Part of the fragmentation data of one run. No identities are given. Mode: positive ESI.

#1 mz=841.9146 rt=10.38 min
841.9125 100
839.9268 17
385.1907 8
389.2474 8
564.4032 7
559.5233 7
125.0220 7
139.1401 7
461.3147 7
733.0342 7
244.1656 6
780.1768 6
325.2173 6
253.1066 5

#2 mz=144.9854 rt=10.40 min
121.9654 100
131.9610 38
123.9618 3

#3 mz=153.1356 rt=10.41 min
153.1374 100
113.0940 4

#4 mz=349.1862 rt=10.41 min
349.1845 100
347.1572 6
203.0957 5
141.0240 5
162.9967 5
280.1217 4
135.0058 4
286.0567 4
185.0918 4
226.0715 4
291.1544 4
129.0450 4
197.0337 4
303.0824 4

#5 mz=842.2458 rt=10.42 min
842.2451 100
839.5800 14
840.5994 12
795.5549 7
814.8110 7
835.2837 7
839.9468 6
496.3227 6
305.8677 6
168.0801 6
478.8726 6
248.1598 6
200.9629 5
494.2404 5

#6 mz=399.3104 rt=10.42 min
399.3105 100
123.0512 12
323.1509 12
283.8949 11
209.0958 9
262.0369 9
368.0071 9
269.8812 8
328.9719 8
74.9385 8
137.0515 8
163.0775 8
376.9405 8
149.9496 7

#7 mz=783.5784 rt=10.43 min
783.5720 100
782.0361 48
781.4200 15
781.5305 13
779.5299 13
781.0507 11
758.0247 10
781.5927 10
460.6572 10
467.3814 10
423.7848 9
780.5560 9
424.2016 9
351.2342 9

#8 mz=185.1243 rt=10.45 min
114.9539 100
143.9565 95
148.9628 56
117.9848 48
158.9586 44
115.9608 42
116.9686 39
145.9549 38
144.9620 33
134.9634 30
126.9651 25
161.9678 23
74.9298 21
128.9774 21

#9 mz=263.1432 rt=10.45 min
261.1311 100
154.9986 13
134.9761 12
178.1121 10
192.0353 10
133.0754 9

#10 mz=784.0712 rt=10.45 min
784.0743 100
782.2892 53
782.0357 50
782.5351 37
124.0769 16
780.7842 16
782.0952 13
782.1396 13
237.1567 11
247.8371 11
512.0863 11
781.1421 10
781.6797 10
101.1061 10

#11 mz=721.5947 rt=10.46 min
721.5981 100
685.4346 23
695.0093 17
251.1275 14
157.1239 13
124.0878 12
418.7693 12
554.5015 11
680.0217 11
242.0595 10
512.0190 10
692.8457 10
719.4764 10
379.1788 9

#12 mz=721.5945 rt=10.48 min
721.5927 100
685.4365 8
101.0947 7
237.1923 6
710.1917 6
419.7647 6
297.1884 5
709.9772 5
333.1248 5
543.0009 5
217.1034 5
277.2300 5
493.3319 5
525.3439 5

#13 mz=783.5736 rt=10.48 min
783.5631 100
782.0394 51
781.3119 20
595.0022 15
584.3896 12
550.2745 12
780.9550 12
473.9697 10
781.9467 10
753.7449 10
781.7766 10
245.0564 9
650.1000 9
261.1348 9

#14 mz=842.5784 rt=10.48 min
842.5828 100
840.0914 41
840.6168 26
839.5942 25
839.4484 16
840.2615 15
839.8998 14
496.3337 12
479.8823 12
828.9752 12
200.1249 11
361.2107 11
143.0892 11
589.0728 10

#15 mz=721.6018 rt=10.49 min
721.5937 100
685.4425 11
718.8690 10
718.7089 8
217.0998 7
201.0572 7
553.0001 7
660.0018 7
519.2491 6
666.9282 6
395.7679 6
99.0794 5
108.0829 5
315.1113 5

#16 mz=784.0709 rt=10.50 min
784.0737 100
782.0337 86
782.2889 60
782.5338 43
781.5356 24
781.1486 16
781.4689 15
781.8016 15
239.0736 13
781.7419 11
316.9691 10
351.2294 9
710.0530 9
717.0389 9

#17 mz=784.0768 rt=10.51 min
784.0723 100
782.5413 94
782.0416 55
782.3002 53
781.0929 25
313.0953 16
570.7053 16
273.1821 14
780.5957 14
781.3343 14
641.9302 13
488.3173 11
782.3786 11
782.4514 11

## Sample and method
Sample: blank or medium control
